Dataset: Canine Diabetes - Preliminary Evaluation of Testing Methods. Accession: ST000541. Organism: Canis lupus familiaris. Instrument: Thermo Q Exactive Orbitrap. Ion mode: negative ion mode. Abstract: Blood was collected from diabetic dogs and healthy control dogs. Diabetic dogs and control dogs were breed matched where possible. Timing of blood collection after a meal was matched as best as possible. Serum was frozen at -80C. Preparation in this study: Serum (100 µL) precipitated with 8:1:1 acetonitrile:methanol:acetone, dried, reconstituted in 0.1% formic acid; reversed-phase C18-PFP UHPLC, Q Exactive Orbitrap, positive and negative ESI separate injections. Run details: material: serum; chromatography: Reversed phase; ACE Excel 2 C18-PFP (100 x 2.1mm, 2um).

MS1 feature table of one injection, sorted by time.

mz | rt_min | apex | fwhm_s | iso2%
285.0111 | 1.77 | 1.5e5 | 4 | -
345.9725 | 1.77 | 8.1e4 | 4 | -
147.0298 | 1.77 | 7.3e4 | 5 | -
247.9842 | 1.78 | 2.8e5 | 5 | -
257.9931 | 1.78 | 2.4e5 | 5 | -
185.9938 | 1.78 | 1.9e5 | 5 | -
168.0178 | 1.78 | 1.7e5 | 3 | -
296.0633 | 1.78 | 1.0e5 | 3 | -
384.9586 | 1.78 | 9.8e4 | 3 | -
226.0121 | 1.78 | 7.6e4 | 4 | -
357.0311 | 1.78 | 7.3e4 | 2 | -
279.0595 | 1.78 | 1.9e5 | 3 | -
318.0451 | 1.78 | 1.8e5 | 3 | -
288.8767 | 1.78 | 1.6e5 | 5 | -
165.0053 | 1.78 | 1.3e5 | 3 | -
129.0320 | 1.78 | 7.5e4 | 5 | -
278.9980 | 1.78 | 5.1e5 | 3 | -
166.0133 | 1.79 | 4.5e5 | 4 | -
240.0124 | 1.79 | 4.5e5 | 5 | 3
286.9699 | 1.79 | 2.6e5 | 3 | -
235.0083 | 1.79 | 1.8e5 | 4 | -
301.9828 | 1.79 | 1.3e5 | 5 | -
126.0197 | 1.79 | 1.2e5 | 4 | -
164.0120 | 1.79 | 1.1e5 | 4 | -
177.0403 | 1.79 | 1.0e5 | 8 | -
98.9555 | 1.79 | 3.4e5 | 24 | -
216.9092 | 1.79 | 3.1e5 | 16 | -
172.0251 | 1.79 | 9.7e4 | 3 | -
296.9787 | 1.79 | 9.1e4 | 4 | -
224.9795 | 1.79 | 7.2e4 | 3 | -
298.9167 | 1.80 | 3.0e5 | 30 | -
214.9502 | 1.80 | 1.1e5 | 21 | -
194.9274 | 1.81 | 4.4e5 | 15 | -
292.0785 | 1.81 | 3.5e5 | 3 | -
186.9553 | 1.81 | 9.9e4 | 22 | -
300.0505 | 1.81 | 1.2e5 | 3 | -
88.9661 | 1.82 | 2.0e5 | 3 | -
71.0131 | 1.82 | 1.0e5 | 4 | -
88.8990 | 1.82 | 9.2e4 | 2 | -
98.9642 | 1.83 | 7.4e4 | 17 | -
314.8972 | 1.83 | 2.3e5 | 26 | -
270.9073 | 1.84 | 1.4e5 | 25 | -
320.9143 | 1.84 | 1.0e5 | 24 | -
89.0751 | 1.84 | 1.1e5 | 3 | -
198.0770 | 1.84 | 1.1e5 | 4 | -
114.0560 | 1.84 | 1.0e5 | 4 | -
199.8049 | 1.85 | 1.1e5 | 7 | -
180.9124 | 1.85 | 9.1e4 | 27 | -
198.0384 | 1.85 | 7.2e4 | 6 | -
111.0087 | 1.86 | 8.1e4 | 5 | -
197.8078 | 1.86 | 2.2e5 | 7 | -
166.0508 | 1.86 | 7.7e4 | 3 | -
197.0397 | 1.88 | 2.8e5 | 4 | -
195.8109 | 1.88 | 1.8e5 | 8 | -
302.9969 | 1.88 | 9.6e4 | 4 | -
89.0750 | 1.91 | 1.2e5 | 2 | -
88.8992 | 1.91 | 1.0e5 | 2 | -
151.0070 | 1.92 | 2.4e5 | 3 | -
183.0410 | 1.94 | 1.4e5 | 3 | -
137.0356 | 1.94 | 2.3e5 | 3 | -
139.0513 | 1.94 | 1.2e5 | 3 | -
116.0352 | 1.94 | 1.1e5 | 4 | -
173.0454 | 1.96 | 9.4e4 | 6 | -
203.0186 | 1.97 | 2.0e5 | 3 | -
136.0282 | 1.97 | 1.3e5 | 3 | -
181.0366 | 1.97 | 5.6e5 | 3 | -
171.0079 | 1.97 | 1.5e5 | 3 | -
221.0542 | 1.97 | 1.2e5 | 3 | -
271.0316 | 1.97 | 1.1e5 | 3 | -
137.0468 | 1.98 | 1.6e5 | 3 | -
271.0064 | 1.98 | 7.2e4 | 4 | -
147.0299 | 1.98 | 1.2e5 | 4 | -
100.9878 | 1.99 | 1.6e5 | 19 | -
278.9799 | 1.99 | 1.2e5 | 30 | -
166.9243 | 2.00 | 7.3e4 | 27 | -
161.0091 | 2.01 | 6.0e5 | 5 | -
100.9878 | 2.01 | 1.4e5 | 1 | -
115.0036 | 2.02 | 1.3e5 | 5 | -
197.8079 | 2.03 | 1.6e5 | 4 | -
195.8108 | 2.03 | 1.4e5 | 4 | -
255.8220 | 2.03 | 1.3e5 | 15 | -
257.8190 | 2.03 | 1.1e5 | 16 | -
79.9565 | 2.03 | 8.4e4 | 4 | -
199.8049 | 2.03 | 7.5e4 | 4 | -
129.0195 | 2.05 | 7.3e4 | 10 | -
198.9363 | 2.05 | 1.6e5 | 56 | -
250.9841 | 2.05 | 2.5e5 | 14 | -
160.8420 | 2.06 | 5.0e5 | 11 | -
141.0028 | 2.07 | 4.6e5 | 14 | -
89.0110 | 2.07 | 1.5e5 | 2 | -
206.9943 | 2.09 | 1.8e5 | 13 | -
191.0200 | 2.09 | 7.8e4 | 5 | -
171.0274 | 2.09 | 3.7e5 | 3 | -
100.9878 | 2.09 | 1.9e5 | 14 | -
147.0298 | 2.10 | 1.3e5 | 3 | -
79.9565 | 2.10 | 8.8e4 | 1 | -
284.0886 | 2.10 | 2.0e5 | 3 | -
318.0941 | 2.10 | 1.7e5 | 3 | -
232.9977 | 2.10 | 1.6e5 | 4 | -
344.0732 | 2.10 | 7.6e4 | 3 | -
354.0600 | 2.10 | 6.3e5 | 3 | 4
375.0676 | 2.10 | 5.0e5 | 3 | 6
559.2002 | 2.10 | 5.0e5 | 2 | 7
330.0941 | 2.10 | 4.5e5 | 3 | -
370.0864 | 2.10 | 4.2e5 | 3 | -
140.0106 | 2.10 | 3.6e5 | 14 | -
374.0837 | 2.10 | 3.2e5 | 3 | -
414.0764 | 2.10 | 2.3e5 | 3 | -
360.1410 | 2.10 | 2.0e5 | 2 | -
300.0836 | 2.10 | 1.7e5 | 3 | -
549.1715 | 2.10 | 1.4e5 | 2 | 35
331.0780 | 2.10 | 1.2e5 | 3 | -
134.8654 | 2.10 | 7.7e4 | 18 | -
285.0727 | 2.11 | 4.2e5 | 3 | -
400.0658 | 2.11 | 1.0e5 | 3 | -
79.9565 | 2.12 | 7.8e4 | 1 | -
183.9998 | 2.12 | 2.6e5 | 3 | -
89.0750 | 2.13 | 1.3e5 | 2 | -
141.0110 | 2.15 | 8.8e4 | 14 | -
272.0887 | 2.15 | 4.8e5 | 3 | -
226.0832 | 2.15 | 1.7e5 | 2 | -
262.0597 | 2.16 | 1.2e5 | 3 | 33
216.0987 | 2.16 | 7.2e4 | 5 | -
188.0563 | 2.18 | 2.8e5 | 4 | -
88.8993 | 2.18 | 9.9e4 | 2 | -
260.0450 | 2.18 | 2.2e5 | 4 | -
174.0770 | 2.18 | 1.5e5 | 3 | -
147.0663 | 2.18 | 1.1e5 | 3 | -
145.0367 | 2.19 | 1.6e5 | 3 | -
89.0113 | 2.19 | 1.2e5 | 3 | -
132.8679 | 2.19 | 8.8e4 | 14 | -
88.0400 | 2.19 | 8.6e4 | 4 | -
133.0506 | 2.19 | 1.8e5 | 3 | -
198.0747 | 2.19 | 9.4e4 | 4 | -
276.0173 | 2.20 | 2.0e5 | 5 | -
198.0383 | 2.20 | 9.5e4 | 4 | -
152.0466 | 2.20 | 7.8e4 | 3 | -
129.0558 | 2.21 | 8.6e4 | 6 | -
164.8360 | 2.22 | 2.2e5 | 8 | -
92.0066 | 2.25 | 1.8e5 | 65 | -
244.9611 | 2.26 | 9.2e4 | 4 | -
139.0013 | 2.26 | 2.1e5 | 3 | -
206.9883 | 2.26 | 1.4e5 | 4 | -
290.9668 | 2.26 | 9.7e4 | 4 | -
216.9443 | 2.26 | 9.2e4 | 3 | -
236.9682 | 2.26 | 7.5e4 | 4 | -
121.0328 | 2.26 | 6.4e5 | 3 | -
228.9963 | 2.26 | 6.0e5 | 4 | -
73.0289 | 2.26 | 6.0e5 | 4 | -
185.0066 | 2.26 | 4.9e5 | 4 | -
257.0277 | 2.26 | 3.2e5 | 3 | -
99.0085 | 2.26 | 2.4e5 | 3 | -
174.9776 | 2.26 | 1.9e5 | 4 | -
334.9565 | 2.27 | 1.1e5 | 3 | -
360.1046 | 2.28 | 1.2e5 | 3 | -
197.8079 | 2.28 | 8.5e4 | 10 | -
278.0546 | 2.28 | 1.7e5 | 3 | -
378.0786 | 2.28 | 1.5e5 | 3 | -
288.0836 | 2.28 | 6.1e5 | 4 | -
243.0483 | 2.29 | 1.7e5 | 3 | -
100.9878 | 2.29 | 1.6e5 | 3 | -
346.1253 | 2.30 | 1.2e5 | 2 | -
232.9744 | 2.30 | 2.1e5 | 18 | -
210.9722 | 2.30 | 8.6e4 | 5 | -
147.0298 | 2.30 | 5.0e5 | 4 | -
298.9166 | 2.30 | 2.6e5 | 11 | -
88.9651 | 2.30 | 2.3e5 | 3 | -
276.9876 | 2.30 | 2.0e5 | 4 | -
291.0397 | 2.30 | 1.1e5 | 3 | -
162.9952 | 2.30 | 7.3e4 | 3 | -
215.0173 | 2.31 | 4.7e5 | 4 | -
215.0732 | 2.31 | 1.9e5 | 3 | -
143.0322 | 2.31 | 1.2e5 | 3 | -
160.9985 | 2.31 | 2.2e5 | 4 | -
229.0691 | 2.31 | 2.9e5 | 3 | -
89.0111 | 2.31 | 1.5e5 | 2 | -
202.9646 | 2.31 | 9.4e4 | 3 | -
232.9977 | 2.32 | 4.3e5 | 4 | 2
147.0663 | 2.32 | 1.0e5 | 4 | -
320.9774 | 2.32 | 8.3e4 | 3 | -
300.9852 | 2.32 | 8.3e4 | 4 | -
100.9878 | 2.33 | 1.7e5 | 2 | -
89.0750 | 2.36 | 7.7e4 | 3 | -
145.0618 | 2.36 | 2.8e5 | 4 | -
102.0557 | 2.36 | 1.2e5 | 4 | -
255.8219 | 2.38 | 7.6e4 | 7 | -
196.9205 | 2.39 | 8.5e4 | 10 | -
263.0032 | 2.41 | 1.1e5 | 3 | -
219.0135 | 2.42 | 1.6e5 | 3 | -
150.0182 | 2.42 | 7.3e4 | 4 | -
89.0754 | 2.42 | 8.9e4 | 1 | -
100.9879 | 2.43 | 1.5e5 | 6 | -
152.0231 | 2.44 | 1.1e5 | 3 | -
187.0027 | 2.44 | 8.8e4 | 2 | -
100.9878 | 2.44 | 1.4e5 | 1 | -
166.9243 | 2.44 | 8.3e4 | 62 | -
72.9925 | 2.44 | 3.8e5 | 117 | -
134.8654 | 2.45 | 8.1e4 | 12 | -
260.0450 | 2.45 | 3.0e5 | 7 | -
210.9721 | 2.45 | 1.3e5 | 5 | -
284.0253 | 2.45 | 9.8e4 | 8 | -
97.0039 | 2.45 | 9.7e4 | 7 | -
328.0324 | 2.45 | 7.9e4 | 7 | -
132.9950 | 2.46 | 2.7e5 | 6 | -
198.0746 | 2.46 | 1.3e5 | 7 | -
131.9985 | 2.46 | 7.4e4 | 5 | -
82.9538 | 2.46 | 7.2e4 | 8 | -
174.0770 | 2.46 | 4.1e5 | 5 | -
276.0172 | 2.46 | 2.7e5 | 8 | -
100.9878 | 2.46 | 1.8e5 | 3 | -
183.0331 | 2.46 | 1.6e5 | 6 | -
130.0873 | 2.47 | 5.5e5 | 6 | -
148.9545 | 2.47 | 2.7e5 | 10 | -
279.0355 | 2.47 | 8.4e4 | 3 | -
265.9886 | 2.47 | 8.4e4 | 6 | -
170.8708 | 2.47 | 7.8e4 | 6 | -
128.0718 | 2.47 | 7.4e4 | 12 | -
144.0302 | 2.47 | 2.6e5 | 4 | -
146.0823 | 2.48 | 1.1e5 | 6 | -
162.8390 | 2.48 | 5.1e5 | 9 | -
160.8420 | 2.49 | 5.8e5 | 9 | -
164.8360 | 2.49 | 1.7e5 | 8 | -
127.0149 | 2.49 | 1.5e5 | 8 | -
129.0194 | 2.49 | 1.3e5 | 5 | -
173.0202 | 2.49 | 2.4e5 | 3 | -
129.0558 | 2.49 | 1.6e5 | 10 | -
129.0305 | 2.49 | 7.4e4 | 3 | -
89.0752 | 2.50 | 1.4e5 | 1 | -
274.0018 | 2.50 | 7.6e4 | 7 | -
88.8989 | 2.50 | 1.0e5 | 2 | -
73.0289 | 2.52 | 8.0e4 | 5 | -
173.0090 | 2.52 | 8.6e4 | 11 | -
164.0578 | 2.53 | 1.3e5 | 5 | -
208.9169 | 2.56 | 7.3e4 | 98 | -
232.9026 | 2.57 | 2.9e5 | 299 | -
188.0022 | 2.59 | 3.1e5 | 6 | -
178.9775 | 2.59 | 7.7e4 | 174 | -
88.9651 | 2.60 | 2.2e5 | 11 | -
92.0066 | 2.62 | 1.6e5 | 3 | -
150.9223 | 2.62 | 1.0e5 | 5 | -
100.9879 | 2.62 | 1.5e5 | 16 | -
89.0753 | 2.62 | 1.2e5 | 1 | -
148.9242 | 2.62 | 9.9e4 | 6 | -
88.9012 | 2.63 | 8.4e4 | 2 | -
89.0750 | 2.67 | 1.2e5 | 2 | -
88.8989 | 2.67 | 9.8e4 | 2 | -
88.9652 | 2.69 | 2.3e5 | 10 | -
225.0168 | 2.69 | 8.4e4 | 4 | -
147.0663 | 2.70 | 1.1e5 | 4 | -
333.0573 | 2.76 | 1.5e5 | 4 | -
243.0619 | 2.77 | 2.3e5 | 4 | -
279.0385 | 2.77 | 8.3e4 | 5 | -
289.0675 | 2.78 | 1.7e5 | 4 | -
92.0066 | 2.78 | 1.7e5 | 11 | -
89.0750 | 2.80 | 1.5e5 | 4 | -
92.0066 | 2.80 | 1.6e5 | 2 | -
88.8990 | 2.81 | 1.3e5 | 4 | -
298.9166 | 2.82 | 2.8e5 | 43 | -
176.9616 | 2.82 | 7.2e4 | 50 | -
88.9013 | 2.82 | 7.8e4 | 6 | -
167.0461 | 2.83 | 1.8e5 | 5 | -
392.0945 | 2.84 | 1.4e5 | 5 | -
285.0726 | 2.84 | 7.2e4 | 4 | -
375.0678 | 2.84 | 1.2e5 | 5 | -
257.0976 | 2.85 | 9.8e4 | 4 | -
303.1027 | 2.85 | 1.5e5 | 5 | -
346.0890 | 2.85 | 8.0e4 | 5 | -
137.0356 | 2.85 | 3.5e5 | 4 | -
292.0705 | 2.85 | 1.8e5 | 4 | 37
100.9878 | 2.86 | 1.6e5 | 18 | -
92.0066 | 2.86 | 1.8e5 | 51 | -
89.0097 | 2.87 | 2.3e5 | 20 | -
240.9277 | 2.88 | 1.4e5 | 60 | -
160.0437 | 2.88 | 1.1e5 | 4 | -
89.0237 | 2.88 | 3.8e5 | 7 | -
190.9283 | 2.88 | 2.9e5 | 46 | -
89.0750 | 2.90 | 1.3e5 | 2 | -
88.8989 | 2.90 | 1.1e5 | 2 | -
88.9006 | 2.91 | 1.2e5 | 2 | -
89.0769 | 2.91 | 7.2e4 | 2 | -
88.9653 | 2.93 | 2.1e5 | 4 | -
146.9385 | 2.93 | 2.0e5 | 46 | -
161.0455 | 2.96 | 4.7e5 | 7 | -
292.1400 | 2.98 | 1.1e5 | 6 | -
188.9128 | 2.99 | 2.4e5 | 93 | -
235.0221 | 3.00 | 8.8e4 | 4 | -
88.9654 | 3.00 | 2.2e5 | 10 | -
121.0295 | 3.02 | 1.2e5 | 6 | -
88.9005 | 3.07 | 7.4e4 | 1 | -
84.9903 | 3.08 | 1.9e5 | 295 | -
307.9288 | 3.08 | 1.1e5 | 115 | -
147.0662 | 3.08 | 1.4e5 | 5 | -
115.0400 | 3.09 | 1.3e5 | 16 | -
89.0095 | 3.10 | 2.3e5 | 23 | -
89.0749 | 3.10 | 1.2e5 | 2 | -
88.8993 | 3.11 | 1.0e5 | 2 | -
89.0237 | 3.11 | 3.6e5 | 119 | -
144.9229 | 3.12 | 7.3e4 | 51 | -
172.0614 | 3.12 | 9.8e4 | 4 | -
197.0314 | 3.15 | 9.0e4 | 4 | -
88.9652 | 3.22 | 2.4e5 | 56 | -
89.0755 | 3.22 | 1.0e5 | 2 | -
322.8977 | 3.22 | 1.9e5 | 260 | -
192.0701 | 3.32 | 8.2e4 | 4 | -
288.9496 | 3.32 | 9.7e4 | 7 | -
210.9721 | 3.33 | 2.1e5 | 6 | -
117.9863 | 3.33 | 2.7e5 | 269 | -
389.1423 | 3.33 | 8.7e4 | 4 | -
198.0771 | 3.34 | 1.2e5 | 4 | -
131.9985 | 3.34 | 9.5e4 | 5 | -
296.0580 | 3.34 | 7.4e4 | 4 | -
242.0669 | 3.34 | 4.6e5 | 5 | -
186.0865 | 3.34 | 2.4e5 | 4 | -
238.0251 | 3.34 | 2.0e5 | 5 | -
89.0111 | 3.34 | 1.8e5 | 2 | -
354.0142 | 3.34 | 1.5e5 | 6 | -
224.0564 | 3.34 | 1.4e5 | 4 | -
147.0663 | 3.34 | 1.3e5 | 5 | -
323.9812 | 3.34 | 8.3e4 | 6 | -
310.0244 | 3.34 | 3.1e5 | 6 | -
292.0438 | 3.34 | 1.1e5 | 6 | -
445.0926 | 3.34 | 1.1e5 | 4 | -
89.0749 | 3.34 | 1.0e5 | 2 | -
325.9968 | 3.34 | 1.0e5 | 6 | -
266.9447 | 3.34 | 8.8e4 | 8 | -
236.0562 | 3.34 | 7.8e4 | 3 | -
119.0501 | 3.34 | 7.2e4 | 4 | -
132.9950 | 3.35 | 3.7e5 | 6 | -
196.0615 | 3.35 | 1.1e5 | 5 | -
249.0573 | 3.35 | 9.8e4 | 6 | -
97.0039 | 3.35 | 7.9e4 | 7 | -
88.8991 | 3.35 | 1.0e5 | 2 | -
118.9873 | 3.35 | 9.3e4 | 54 | -
100.9878 | 3.35 | 2.5e5 | 12 | -
316.0414 | 3.35 | 1.3e5 | 7 | -
121.0295 | 3.39 | 1.8e5 | 28 | -
144.0666 | 3.42 | 7.4e4 | 6 | -
89.0751 | 3.42 | 1.1e5 | 2 | -
88.8989 | 3.42 | 9.1e4 | 5 | -
88.9011 | 3.43 | 7.9e4 | 2 | -
89.0095 | 3.44 | 2.2e5 | 6 | -
196.9205 | 3.47 | 1.0e5 | 156 | -
284.9175 | 3.47 | 7.3e4 | 35 | -
93.0076 | 3.49 | 9.5e4 | 197 | -
198.9362 | 3.50 | 1.8e5 | 220 | -
179.0384 | 3.53 | 1.0e5 | 8 | -
224.9626 | 3.55 | 7.9e4 | 31 | -
89.0750 | 3.55 | 7.7e4 | 2 | -
88.8994 | 3.55 | 7.8e4 | 1 | -
129.0194 | 3.62 | 1.3e5 | 12 | -
88.8993 | 3.63 | 1.3e5 | 3 | -
89.0750 | 3.63 | 1.5e5 | 1 | -
418.9028 | 3.65 | 2.1e5 | 110 | -
145.0506 | 3.65 | 2.0e5 | 5 | -
92.0066 | 3.70 | 1.7e5 | 6 | -
162.0594 | 3.73 | 3.4e5 | 4 | -
114.0561 | 3.73 | 7.6e4 | 5 | -
89.0748 | 3.77 | 1.1e5 | 2 | -
88.8989 | 3.77 | 9.7e4 | 1 | -
89.0766 | 3.77 | 9.7e4 | 2 | -
202.1196 | 3.77 | 8.7e4 | 6 | -
88.9012 | 3.77 | 8.6e4 | 1 | -
89.0096 | 3.78 | 2.4e5 | 16 | -
142.0509 | 3.78 | 1.2e5 | 5 | -
219.0773 | 3.81 | 1.2e5 | 4 | -
89.0752 | 3.81 | 1.1e5 | 1 | -
79.9566 | 3.85 | 9.1e4 | 1 | -
100.9879 | 3.86 | 1.5e5 | 14 | -
92.0066 | 3.87 | 1.9e5 | 8 | -
89.0750 | 3.88 | 1.1e5 | 5 | -
88.9012 | 3.89 | 9.1e4 | 2 | -
89.0767 | 3.89 | 8.4e4 | 3 | -
100.9878 | 3.90 | 1.5e5 | 2 | -
189.0536 | 3.91 | 8.1e4 | 2 | -
100.9878 | 3.93 | 1.5e5 | 3 | -
255.8223 | 3.96 | 1.8e5 | 15 | -
257.8190 | 3.96 | 1.7e5 | 14 | -
160.8421 | 3.97 | 3.9e5 | 17 | -
162.8390 | 3.98 | 3.8e5 | 16 | -
222.9355 | 3.98 | 2.1e5 | 27 | -
164.8358 | 3.98 | 1.1e5 | 16 | -
88.9010 | 3.98 | 9.4e4 | 5 | -
210.9676 | 3.99 | 2.1e5 | 16 | -
89.0750 | 3.99 | 1.2e5 | 4 | -
189.2579 | 3.99 | 9.8e4 | 4 | -
88.8991 | 4.00 | 1.2e5 | 2 | -
412.9407 | 4.00 | 1.7e5 | 18 | -
512.9389 | 4.00 | 9.4e4 | 12 | -
248.9416 | 4.00 | 7.8e4 | 16 | -
268.9424 | 4.01 | 2.8e5 | 11 | -
362.9341 | 4.01 | 1.9e5 | 16 | -
379.9825 | 4.01 | 9.6e4 | 12 | -
324.9866 | 4.01 | 8.4e4 | 14 | -
903.6517 | 4.01 | 7.3e4 | 18 | -
318.9440 | 4.01 | 3.6e5 | 16 | -
518.9013 | 4.01 | 7.9e4 | 18 | -
378.9796 | 4.02 | 6.3e5 | 13 | -
109.0287 | 4.02 | 5.1e5 | 15 | -
406.9235 | 4.02 | 3.4e5 | 18 | -
203.9730 | 4.02 | 1.0e5 | 13 | -
